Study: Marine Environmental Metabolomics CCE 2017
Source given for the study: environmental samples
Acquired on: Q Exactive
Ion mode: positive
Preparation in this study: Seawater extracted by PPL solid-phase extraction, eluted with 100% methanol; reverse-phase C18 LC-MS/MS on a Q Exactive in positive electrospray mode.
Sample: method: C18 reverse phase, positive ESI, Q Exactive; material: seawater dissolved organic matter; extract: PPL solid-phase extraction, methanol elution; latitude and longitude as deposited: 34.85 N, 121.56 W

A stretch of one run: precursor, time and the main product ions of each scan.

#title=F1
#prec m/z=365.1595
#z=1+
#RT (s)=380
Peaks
119.0855/22
145.1011/25
157.1014/21
171.1173/28
175.0759/21
187.1120/21
189.0909/21
199.1118/28
213.1279/28
217.1221/27
227.1079/28
231.1381/23
241.1224/40
255.1376/36
259.1318/31
273.1489/33
283.1325/21
283.1641/21
287.1276/48
301.1431/46
301.1794/28
305.1383/28
319.1543/48
329.1384/32
329.1754/30
347.1487/56
347.1871/45
365.1595/100
END

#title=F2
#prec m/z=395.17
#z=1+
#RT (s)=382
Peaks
107.0856/31
119.0857/31
173.0962/37
185.1328/31
187.1120/44
199.1129/29
201.0915/37
211.1133/32
225.1270/31
229.1220/50
231.1012/30
243.1013/37
243.1375/38
257.1169/45
271.1325/52
289.1429/47
299.1276/55
303.1221/30
303.1587/34
313.1426/35
317.1381/59
331.1531/66
335.1481/31
345.1324/47
349.1649/43
359.1491/45
377.1594/72
395.1700/100
END

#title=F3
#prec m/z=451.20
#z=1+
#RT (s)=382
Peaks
83.0492/56
93.0698/56
109.0649/55
119.0858/69
121.1013/60
123.0805/58
159.0801/54
183.1171/55
205.0861/54
211.1121/69
215.1069/55
225.1274/67
267.1377/54
271.1328/77
295.1326/79
309.1480/65
313.1432/66
327.1220/70
327.1592/86
341.1386/93
345.1694/61
355.1547/94
373.1662/90
387.1821/93
415.1765/90
419.1312/58
419.1761/57
433.1891/100
END

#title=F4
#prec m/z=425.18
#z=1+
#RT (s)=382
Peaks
119.0857/58
147.0807/63
157.1017/59
173.0964/65
175.0756/64
199.1117/56
213.1276/63
227.1085/74
241.1230/82
245.1172/63
255.1381/70
269.1173/64
273.1122/62
283.1329/80
287.0918/56
287.1280/69
301.1428/91
311.1274/60
315.1228/61
315.1595/61
329.1384/100
333.1339/87
343.1541/76
347.1494/97
361.1651/70
375.1436/64
393.1585/83
407.1694/71
END

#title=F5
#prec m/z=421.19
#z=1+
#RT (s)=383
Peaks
121.0652/22
145.1019/26
173.0967/26
185.0968/22
201.0915/22
237.1290/28
241.1231/22
251.1435/24
253.1237/21
255.1382/26
265.1227/23
269.1187/22
269.1519/28
283.1327/28
297.1482/39
311.1644/25
315.1229/23
315.1595/25
325.1432/27
329.1763/31
339.1592/35
343.1550/36
357.1711/37
375.1830/23
385.1644/35
389.1627/21
403.1776/49
421.1905/100
END

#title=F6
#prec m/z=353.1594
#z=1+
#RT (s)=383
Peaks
119.0857/33
145.1015/38
157.1018/34
159.0806/36
159.1166/52
173.0965/42
173.1328/40
177.0911/37
187.1119/45
201.0916/37
201.1274/43
205.1219/43
215.1073/46
229.1226/71
233.1183/41
243.1382/33
247.1322/65
257.1171/41
271.1327/45
275.1276/93
289.1434/93
293.1382/49
303.1224/34
307.1540/56
317.1383/64
321.1347/33
335.1482/82
353.1597/100
END

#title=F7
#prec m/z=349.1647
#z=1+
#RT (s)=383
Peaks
107.0855/25
119.0854/22
145.1012/28
157.1013/33
159.1167/24
171.1170/30
173.0969/23
183.1174/26
197.1330/29
199.1121/26
201.0915/22
201.1266/24
215.1072/31
229.1230/29
239.1430/26
243.1008/23
243.1382/36
257.1173/27
257.1527/40
267.1378/30
271.1324/48
285.1483/62
289.1433/33
303.1224/22
303.1587/66
313.1427/40
331.1541/96
349.1652/100
END

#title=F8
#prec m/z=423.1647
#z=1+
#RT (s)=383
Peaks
157.1017/15
187.1117/16
201.0908/14
215.1076/16
225.0912/14
229.1230/13
239.1432/15
241.1228/17
243.1380/15
253.1229/16
285.1124/14
285.1483/14
299.1270/14
299.1636/17
313.1068/13
313.1433/15
317.1384/15
327.1230/18
345.1316/18
345.1703/13
359.1900/19
369.1701/13
377.1600/15
387.1821/15
391.1371/18
405.1450/18
405.1999/19
423.1630/100
END

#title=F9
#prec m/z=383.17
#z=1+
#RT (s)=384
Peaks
133.1013/47
157.1012/43
159.1169/42
171.1171/49
173.0961/47
185.0962/48
187.1123/66
189.0901/56
199.1122/49
217.0868/53
217.1221/59
227.1076/71
231.1019/62
231.1377/59
241.1227/49
245.1165/67
259.1328/71
273.1146/53
273.1483/69
277.1440/46
287.1276/100
291.1221/47
301.1422/56
305.1382/75
319.1534/79
333.1309/51
347.1490/88
365.1573/63
END

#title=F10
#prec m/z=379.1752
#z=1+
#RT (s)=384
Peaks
157.1008/25
171.1168/27
173.0967/28
185.0962/27
185.1324/29
199.1107/25
213.0919/22
213.1269/23
227.1077/24
229.1220/25
241.1222/30
245.1179/23
255.1379/40
269.1190/26
269.1528/36
273.1110/25
273.1486/38
283.1327/26
287.1632/34
297.1481/32
301.1428/44
315.1589/54
319.1538/27
333.1695/44
343.1542/45
347.1499/24
361.1646/74
379.1755/100
END

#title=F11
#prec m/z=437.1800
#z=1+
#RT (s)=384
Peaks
107.0856/55
109.0648/69
119.0857/57
157.1012/65
163.0756/60
197.0966/56
203.1069/61
211.1121/73
225.1274/58
227.1066/67
241.1212/77
253.1245/79
271.1326/62
285.1483/69
299.1271/70
313.1425/90
317.1388/59
327.1238/76
341.1382/93
355.1546/79
359.1501/100
373.1692/75
377.1591/61
387.1445/56
391.1747/65
401.1533/75
405.1569/80
419.1705/70
END

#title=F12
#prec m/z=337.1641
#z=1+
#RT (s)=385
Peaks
119.0854/30
145.1010/35
157.1014/33
159.1169/35
171.1169/40
173.0960/30
185.1321/32
187.1116/31
189.0913/29
199.1119/33
203.1067/33
213.1266/30
217.0867/38
217.1223/41
227.1436/30
231.1010/32
231.1382/45
245.1167/30
245.1534/44
255.1389/33
259.0958/29
259.1330/58
273.1487/63
277.1440/31
291.1587/74
301.1427/60
319.1540/93
337.1664/100
END

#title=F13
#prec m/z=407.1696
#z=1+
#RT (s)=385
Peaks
119.0857/12
171.1172/12
177.0907/13
183.1170/13
237.1286/14
241.1222/14
255.1380/15
269.1202/15
269.1530/13
283.1331/19
297.1481/13
301.1435/14
311.1269/17
315.1215/15
315.1589/14
325.1434/15
329.1385/28
343.1543/24
343.1911/15
347.1501/14
357.1337/11
361.1649/15
371.1482/13
371.1899/15
375.1470/18
389.1544/28
389.1988/13
407.1696/100
END

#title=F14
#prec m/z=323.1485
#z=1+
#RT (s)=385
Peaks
107.0857/25
119.0858/34
133.1009/29
145.1013/25
157.1015/39
159.1169/30
173.0959/28
175.1113/29
185.0954/33
185.1332/28
189.0913/35
199.1117/36
203.1068/49
213.1279/27
217.1226/51
231.1017/29
231.1381/57
245.1170/58
259.1324/64
259.1692/31
263.1282/35
277.1430/45
287.1318/32
287.1637/30
291.1223/27
305.1378/76
305.1749/41
323.1484/100
END

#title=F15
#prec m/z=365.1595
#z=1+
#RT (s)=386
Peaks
157.1014/33
159.1170/23
171.1170/31
173.0962/23
189.0907/27
199.1112/28
213.1278/33
217.1225/23
227.1069/34
231.1371/25
241.1227/39
245.1166/27
255.1380/36
259.1336/39
273.1105/25
273.1485/36
283.1327/27
287.1276/48
301.1428/47
301.1788/27
305.1387/34
319.1539/44
329.1380/41
329.1753/32
333.1299/27
347.1491/68
347.1855/32
365.1588/100
END

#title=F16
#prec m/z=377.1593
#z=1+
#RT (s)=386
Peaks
157.1015/11
159.1169/10
171.1169/10
183.1166/13
211.1115/18
213.1275/10
225.1265/15
229.1223/13
243.1381/14
253.1230/12
255.1382/13
257.1163/14
257.1537/10
267.1375/11
271.1325/19
285.1480/19
295.1328/10
299.1273/19
313.1429/22
313.1796/16
317.1382/19
331.1536/23
331.1903/12
341.1754/14
345.1353/11
359.1487/34
359.1865/19
377.1587/100
END

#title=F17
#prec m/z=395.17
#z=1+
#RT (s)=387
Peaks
157.1013/32
171.1178/31
173.0964/33
183.1167/28
201.0905/38
215.1072/37
229.1225/42
239.1079/31
243.1381/43
253.1224/29
257.1176/42
271.1326/57
275.1267/29
285.1117/31
285.1479/35
289.1425/39
299.1269/56
303.1586/31
313.1426/36
317.1383/60
331.1531/49
335.1497/35
345.1333/33
349.1646/46
359.1489/50
363.1451/41
377.1565/59
395.1689/100
END

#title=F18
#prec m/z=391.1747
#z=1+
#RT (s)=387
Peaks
119.0855/10
149.0235/100
157.1015/8
167.0340/11
171.1169/8
183.1169/9
195.1169/9
197.1328/10
215.1070/8
225.1275/12
241.1225/9
243.1380/9
267.1382/11
271.1324/10
281.1538/10
285.1477/13
295.1331/8
299.1641/11
313.1429/12
327.1588/23
331.1555/12
341.1398/9
345.1705/16
355.1538/13
359.1506/9
373.1652/24
373.2028/8
391.1752/57
END

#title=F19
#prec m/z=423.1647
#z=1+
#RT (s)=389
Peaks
157.1014/20
159.0806/15
197.0966/16
211.1122/14
215.1066/15
225.1279/17
239.1064/14
253.1223/14
257.1172/14
271.1331/17
285.1119/19
285.1486/16
299.1275/24
299.1634/16
313.1804/14
327.1217/14
327.1588/23
341.1749/18
345.1329/16
345.1674/18
359.1500/17
359.1876/20
363.1451/15
387.1819/17
391.1359/18
405.1458/20
405.2022/20
423.1627/100
END

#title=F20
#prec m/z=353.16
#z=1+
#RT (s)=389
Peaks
159.0810/44
159.1171/48
161.0961/42
173.0967/48
175.1124/42
187.1118/58
189.0910/45
191.1068/51
201.0911/41
215.1068/64
229.1226/76
233.1175/48
243.1378/47
247.1322/59
257.1172/61
261.1476/51
271.1324/43
275.1272/82
289.1427/100
293.1382/54
303.1224/45
307.1534/69
317.1375/52
317.1744/42
321.1342/46
335.1481/93
335.1842/43
353.1551/97
END

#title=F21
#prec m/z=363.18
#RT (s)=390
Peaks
171.1166/51
173.0967/39
183.1165/40
197.1332/34
213.1272/34
215.1064/42
229.1229/40
239.1425/33
243.1006/35
243.1373/38
257.1176/45
257.1530/41
271.1332/40
271.1671/43
281.1530/36
285.1120/35
285.1483/46
299.1275/47
299.1636/81
303.1226/34
303.1588/43
317.1381/40
317.1747/59
327.1593/58
345.1327/40
345.1701/92
346.2032/33
363.1812/100
END

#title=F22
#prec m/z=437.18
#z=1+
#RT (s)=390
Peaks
159.0806/54
159.1168/50
171.1173/56
173.0963/73
199.1120/52
203.1072/59
211.1120/51
215.1071/56
229.1231/51
241.1227/52
255.1381/51
257.1180/55
267.1380/67
285.1120/64
285.1478/51
295.1323/67
299.1261/59
313.1431/78
327.1227/61
327.1601/70
341.1420/79
355.1528/55
359.1500/100
373.1637/88
377.1613/55
401.1595/71
405.1575/75
419.1669/80
END

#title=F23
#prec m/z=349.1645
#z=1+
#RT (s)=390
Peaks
145.1013/18
157.1012/28
159.1169/20
171.1173/28
183.1174/24
187.1121/19
189.0912/23
197.0960/23
197.1317/28
211.1121/22
211.1488/18
215.1075/30
225.1276/23
229.1226/40
239.1429/19
243.1375/44
257.1176/22
257.1533/38
267.1373/25
271.1331/35
285.1483/58
289.1436/25
303.1588/56
313.1431/34
331.1172/18
331.1538/82
331.1914/22
349.1652/100
END

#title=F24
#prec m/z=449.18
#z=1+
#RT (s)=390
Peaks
107.0857/72
109.0651/52
119.0857/58
133.1008/55
145.1016/59
159.0806/56
161.0960/56
169.1012/75
171.1174/58
173.0956/51
175.0754/33
185.0966/55
241.1225/52
269.1172/52
297.1477/53
311.1274/61
325.1421/59
343.1547/57
353.1375/74
353.1767/53
367.1906/62
371.1478/57
371.1867/62
385.1655/62
413.1526/38
417.1572/79
431.1660/100
447.3452/72
END

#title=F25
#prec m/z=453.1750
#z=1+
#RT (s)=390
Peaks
107.0856/16
109.0648/23
123.0804/16
159.1174/17
173.0964/18
177.0912/15
197.0960/17
201.0913/15
211.1121/17
213.1274/17
227.1065/17
241.1223/17
253.1215/15
255.1019/16
255.1381/18
269.1175/23
283.1324/19
315.1212/18
329.1384/16
339.1610/16
357.1333/23
357.1708/17
371.1864/15
375.1422/28
389.1982/15
421.1530/18
447.3470/22
453.1781/100
END

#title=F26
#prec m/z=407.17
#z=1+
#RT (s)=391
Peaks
109.0650/17
169.1017/12
171.1162/15
183.1170/13
185.0968/13
213.1275/12
215.1076/14
227.1070/16
241.1230/18
255.1373/16
269.1537/14
283.1334/17
297.1477/20
301.1429/14
311.1270/15
315.1229/13
315.1601/12
325.1432/13
325.1808/13
329.1389/26
343.1549/21
343.1927/16
347.1497/15
361.1647/20
375.1472/14
389.1562/31
389.2064/17
407.1692/100
END

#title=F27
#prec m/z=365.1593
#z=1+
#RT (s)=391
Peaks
157.1015/24
159.1169/19
171.1171/23
173.0959/25
185.0965/20
199.1122/27
213.1272/23
217.1225/22
227.1076/32
241.1228/29
245.1167/23
255.1386/26
259.1326/40
269.1170/26
273.1490/24
283.1324/19
287.1274/36
287.1631/19
301.1427/40
301.1790/28
305.1377/32
319.1536/34
329.1375/32
329.1747/27
333.1337/20
347.1487/51
347.1862/39
365.1590/100
END

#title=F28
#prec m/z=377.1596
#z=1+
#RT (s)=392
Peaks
119.0858/10
157.1016/12
185.0961/11
185.1330/12
211.1118/15
213.1274/10
225.1272/15
239.1067/12
243.1383/13
253.1232/13
267.1383/12
271.1328/18
281.1168/11
285.1491/15
295.1319/10
295.1685/12
299.1280/14
299.1641/13
313.1429/20
313.1797/19
317.1389/12
331.1540/27
341.1441/13
341.1762/13
345.1351/12
359.1483/30
359.1862/21
377.1584/100
END

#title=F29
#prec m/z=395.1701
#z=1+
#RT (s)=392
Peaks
159.1169/28
173.0963/33
199.1117/28
201.1274/28
211.1119/27
215.1070/31
225.1277/28
229.1219/36
239.1067/25
243.1379/31
253.1220/25
257.1169/36
271.1328/47
275.1279/35
285.1122/31
289.1432/39
299.1273/51
303.1222/32
313.1429/30
317.1380/62
331.1536/55
335.1488/28
345.1331/39
349.1663/39
359.1485/37
363.1423/32
377.1586/54
395.1694/100
END

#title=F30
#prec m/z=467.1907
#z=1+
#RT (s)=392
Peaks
93.0699/40
107.0854/66
109.0648/72
123.0805/69
135.0807/76
141.0549/66
151.0755/70
173.0957/83
189.0909/62
195.1172/64
213.1275/65
227.1073/75
241.1227/64
255.1007/57
265.1218/64
269.1165/40
271.1323/70
283.1335/66
297.1111/74
311.1262/63
325.1422/40
329.1388/63
357.1317/59
371.1489/67
389.1612/74
403.1752/100
431.1678/94
447.3459/79
END
